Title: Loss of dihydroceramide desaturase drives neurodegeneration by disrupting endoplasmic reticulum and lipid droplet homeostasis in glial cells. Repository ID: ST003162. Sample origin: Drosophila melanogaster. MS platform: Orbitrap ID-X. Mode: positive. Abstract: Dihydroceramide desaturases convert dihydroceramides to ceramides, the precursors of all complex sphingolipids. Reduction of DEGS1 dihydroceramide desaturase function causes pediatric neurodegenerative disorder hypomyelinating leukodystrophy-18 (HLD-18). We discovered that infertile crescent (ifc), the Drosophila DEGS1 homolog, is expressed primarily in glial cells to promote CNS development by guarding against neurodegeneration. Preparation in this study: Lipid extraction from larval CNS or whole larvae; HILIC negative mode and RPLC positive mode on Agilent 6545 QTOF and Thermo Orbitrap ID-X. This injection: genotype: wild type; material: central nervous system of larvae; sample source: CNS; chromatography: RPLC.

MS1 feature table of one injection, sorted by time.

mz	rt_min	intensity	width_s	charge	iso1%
910.437	13.85	5.5e4	6	1	49
888.455	13.85	2.7e4	6	1	48
726.504	13.85	1.1e5	7	1	41
756.455	13.86	6.3e4	6	-	-
561.430	13.87	3.6e4	5	-	-
575.445	13.87	3.0e4	5	-	-
924.450	13.87	2.5e4	8	1	58
902.468	13.88	4.0e4	7	-	-
539.374	13.89	5.8e4	5	1	30
590.481	13.89	4.0e4	6	1	37
824.608	13.90	2.5e4	6	-	-
552.197	13.91	4.1e4	6	1	47
823.604	13.92	5.6e4	6	-	-
742.538	13.94	4.4e4	7	-	-
809.517	13.95	7.9e4	6	1	46
831.499	13.96	7.6e4	6	1	71
854.576	13.96	5.4e4	6	1	57
549.488	13.97	7.6e4	6	1	42
327.895	13.98	8.4e4	194	-	-
696.483	13.98	7.7e4	5	1	55
766.562	13.98	1.0e5	6	1	50
724.515	13.98	1.0e5	5	1	56
780.577	13.98	4.3e4	5	1	49
853.481	13.98	3.0e4	7	1	51
636.460	14.02	5.1e4	7	-	-
788.544	14.02	3.6e4	6	1	47
389.865	14.04	2.8e4	174	-	-
612.484	14.06	3.4e4	6	1	47
731.503	14.10	2.5e4	4	-	-
1057.425	14.11	3.8e4	5	1	44
768.494	14.11	3.4e4	7	-	-
820.506	14.11	5.8e4	12	1	46
528.411	14.11	5.2e4	132	-	-
1126.429	14.11	4.6e4	8	-	-
1148.411	14.11	4.0e4	6	-	-
814.491	14.11	3.9e4	6	1	38
817.643	14.11	3.6e4	5	1	56
848.515	14.11	3.5e4	88	-	-
804.489	14.11	3.4e4	39	-	-
1104.447	14.11	3.1e4	10	1	44
